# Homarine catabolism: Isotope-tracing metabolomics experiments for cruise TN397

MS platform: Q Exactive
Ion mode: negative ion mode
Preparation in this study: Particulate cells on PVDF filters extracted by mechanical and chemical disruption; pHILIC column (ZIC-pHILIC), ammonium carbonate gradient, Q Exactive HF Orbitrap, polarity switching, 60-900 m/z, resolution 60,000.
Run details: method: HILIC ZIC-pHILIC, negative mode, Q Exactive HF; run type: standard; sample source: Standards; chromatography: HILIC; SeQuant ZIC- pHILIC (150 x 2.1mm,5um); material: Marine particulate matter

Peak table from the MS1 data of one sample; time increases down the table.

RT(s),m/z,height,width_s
764,78.958,7.1e4,24
764,61.222,5.0e4,18
764,151.062,4.8e4,12
765,66.008,1.9e5,8
765,168.990,1.7e5,18
765,186.078,1.5e5,35
765,73.016,5.7e4,28
765,283.637,4.3e4,42
766,122.035,2.7e5,9
766,90.009,2.5e5,13
766,171.067,2.3e5,13
766,173.046,7.3e4,52
766,129.055,6.3e4,36
766,156.056,5.4e4,26
766,185.083,5.1e4,43
767,61.027,9.8e4,23
767,228.070,5.5e4,63
771,90.009,2.4e5,4
771,97.040,2.1e5,23
771,162.067,1.4e5,5
771,245.014,7.1e4,22
771,68.024,5.0e4,13
772,61.002,2.1e5,9
772,117.091,5.4e4,33
773,244.021,1.0e5,33
774,135.030,4.4e4,18
774,164.082,5.8e4,46
775,61.036,6.5e4,15
776,139.050,5.9e4,49
777,120.019,7.3e4,18
777,98.035,7.0e4,16
777,174.067,5.0e4,8
777,137.046,4.9e4,38
777,115.014,4.7e4,13
777,94.004,4.5e4,10
778,404.105,6.6e4,10
778,585.135,5.0e4,6
779,122.975,8.9e4,26
779,363.091,4.7e4,9
780,122.035,3.3e5,4
780,61.998,9.7e4,5
780,76.003,8.4e4,17
780,104.024,6.2e4,7
780,191.093,4.1e4,20
782,363.079,7.6e4,13
783,61.027,8.7e4,24
783,93.000,5.3e4,23
784,76.987,2.2e5,6
784,61.003,9.9e4,13
785,159.067,2.2e5,8
785,144.056,1.3e5,13
785,149.046,1.3e5,23
785,133.040,1.1e5,6
785,158.046,5.6e4,35
785,94.040,4.5e4,17
785,114.055,4.3e4,18
787,148.051,4.4e5,6
787,124.051,3.0e5,50
787,118.040,2.9e5,9
787,130.040,2.8e5,25
787,147.067,1.9e5,20
787,189.078,1.2e5,6
787,216.089,7.1e4,16
787,190.073,7.1e4,37
787,201.078,6.3e4,26
787,174.067,6.1e4,55
787,61.004,6.0e4,6
787,174.078,5.8e4,22
787,188.057,5.8e4,18
787,179.057,4.5e4,7
787,210.078,4.4e4,15
787,158.072,4.2e4,6
788,61.037,7.7e4,14
788,82.502,6.6e4,16
788,91.039,5.1e4,51
789,221.972,2.8e5,14
789,184.062,5.8e4,39
789,95.060,5.5e4,33
790,133.013,6.3e4,21
792,122.024,3.5e5,16
792,166.014,9.0e4,17
792,95.975,4.3e4,30
793,229.012,3.3e5,16
793,80.011,5.6e4,20
794,165.019,4.1e4,6
795,140.046,7.1e4,49
795,211.912,6.4e4,16
796,107.043,2.6e5,15
796,92.032,5.9e4,14
796,135.970,5.1e4,17
796,151.062,4.8e4,20
796,215.009,4.5e4,18
796,78.958,4.1e4,8
797,94.029,1.0e5,20
797,61.969,6.6e4,15
797,110.024,5.4e4,22
797,78.918,4.2e4,69
798,95.024,2.6e5,22
798,73.016,5.2e4,19
798,146.054,4.2e4,14
799,122.035,2.8e5,18
799,66.008,2.5e5,19
799,76.987,2.1e5,6
799,135.030,6.0e4,22
799,68.024,5.7e4,11
799,84.027,5.6e4,61
799,158.046,5.3e4,14
799,94.004,5.2e4,19
799,116.034,5.1e4,21
801,61.036,9.0e4,49
802,165.078,6.3e4,32
802,134.046,4.6e4,20
803,61.027,9.1e4,15
803,190.073,6.9e4,48
804,160.062,5.1e4,28
804,116.079,4.5e4,15
805,213.074,9.5e4,10
805,172.976,5.8e4,53
805,126.030,4.1e4,36
806,104.024,5.8e4,19
807,212.236,4.8e4,19
808,216.089,5.7e4,25
808,98.035,5.4e4,19
808,151.050,4.2e4,19
809,107.037,5.1e4,32
809,94.963,4.4e4,34
810,61.001,5.2e5,70
810,226.927,1.0e5,11
810,214.080,8.1e4,13
811,61.998,1.3e5,266
812,426.023,8.0e4,19
812,61.004,7.1e4,6
812,80.011,4.9e4,59
813,190.940,1.2e5,13
813,466.003,6.9e4,13
813,228.924,6.3e4,13
814,71.013,1.5e5,13
814,114.925,1.1e5,12
814,187.946,5.3e4,11
814,150.030,4.6e4,26
814,61.002,1.6e5,7
816,112.014,6.0e4,15
817,82.040,4.4e5,35
817,141.001,7.5e4,24
817,166.062,6.9e4,9
817,183.067,6.0e4,32
817,112.039,4.6e4,36
818,115.075,4.0e5,69
821,282.020,2.2e5,13
821,146.071,9.9e4,21
822,122.035,2.5e5,8
822,92.032,6.8e4,59
823,211.912,5.0e4,8
824,95.060,4.2e4,21
826,61.027,6.9e4,5
826,61.005,6.3e4,12
827,587.018,4.7e4,10
828,164.082,4.5e4,18
828,104.024,6.6e4,17
828,158.046,4.2e4,34
828,162.078,4.1e4,10
829,61.017,3.8e5,13
829,122.035,2.1e5,5
829,124.051,2.0e5,17
829,160.062,4.3e4,7
832,174.078,4.3e4,4
834,107.036,4.4e5,4
834,180.958,4.6e4,17
835,135.030,4.4e4,22
836,187.950,4.5e4,12
836,168.981,4.4e4,11
838,192.972,4.1e4,39
840,206.952,7.6e4,34
840,61.027,7.4e4,38
841,154.947,6.2e4,44
841,78.918,4.9e4,42
841,135.970,4.1e4,15
842,362.051,3.5e5,13
843,172.976,7.2e4,52
843,191.975,4.1e4,13
844,180.521,7.2e4,16
845,213.074,9.0e4,30
846,117.003,5.3e4,18
847,132.983,2.7e5,73
848,220.970,4.1e4,9
849,122.035,1.9e5,9
849,214.081,9.9e4,39
849,268.104,4.4e4,22
850,199.170,4.1e4,10
852,122.035,1.8e5,4
853,61.017,4.8e5,12
853,134.981,9.2e4,47
854,115.050,4.5e4,24
856,214.079,6.3e4,4
857,122.035,1.8e5,6
857,527.959,7.7e4,19
857,134.046,5.1e4,12
857,144.974,4.1e4,59
858,101.023,3.7e5,120
858,742.069,1.4e5,12
